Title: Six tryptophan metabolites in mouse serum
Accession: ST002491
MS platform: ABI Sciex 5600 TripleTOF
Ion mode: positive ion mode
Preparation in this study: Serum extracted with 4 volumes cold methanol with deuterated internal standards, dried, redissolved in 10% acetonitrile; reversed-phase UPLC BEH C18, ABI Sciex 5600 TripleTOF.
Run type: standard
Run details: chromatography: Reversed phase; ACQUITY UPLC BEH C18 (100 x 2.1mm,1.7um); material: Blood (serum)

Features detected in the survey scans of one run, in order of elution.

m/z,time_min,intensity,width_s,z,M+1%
81.6129,1.38,1.2e2,13,-,-
392.8611,1.38,1.2e2,16,-,-
331.8486,1.38,9.7e1,13,-,-
330.8422,1.38,9.4e1,28,-,-
310.1158,1.38,9.4e1,21,-,-
106.8086,1.38,9.0e1,16,-,-
398.8274,1.38,8.3e1,10,-,-
58.9878,1.38,8.2e1,18,-,-
102.9996,1.38,7.7e1,16,-,-
402.8908,1.38,7.2e1,16,-,-
161.9445,1.38,6.6e1,16,-,-
130.0103,1.38,6.6e1,13,-,-
162.9496,1.38,6.2e1,18,-,-
56.1555,1.38,5.7e1,34,-,-
170.9141,1.38,5.7e1,21,-,-
78.0138,1.38,5.2e1,13,-,-
140.9962,1.38,3.9e1,26,-,-
223.9437,1.43,6.9e2,21,1,15
260.9562,1.43,1.9e2,16,-,-
312.8765,1.43,1.8e2,18,-,-
374.8898,1.43,1.6e2,16,-,-
295.8732,1.43,1.4e2,21,-,-
227.0078,1.43,1.0e2,16,-,-
332.0950,1.43,1.0e2,34,-,-
118.9242,1.43,1.0e2,16,-,-
221.1516,1.43,8.6e1,44,-,-
259.9617,1.43,8.5e1,16,-,-
285.8815,1.43,8.4e1,62,-,-
302.9596,1.43,8.2e1,16,-,-
138.9997,1.43,8.1e1,16,-,-
221.9482,1.43,7.4e1,16,-,-
132.9607,1.43,7.2e1,21,-,-
293.9261,1.43,6.1e1,13,-,-
59.9661,1.43,4.7e1,16,-,-
340.8719,1.47,1.8e2,21,-,-
191.9391,1.56,1.5e2,44,-,-
373.2181,1.56,1.3e2,16,-,-
445.1188,1.56,1.2e2,31,-,-
177.9495,1.56,1.1e2,18,-,-
95.0156,1.56,9.7e1,18,-,-
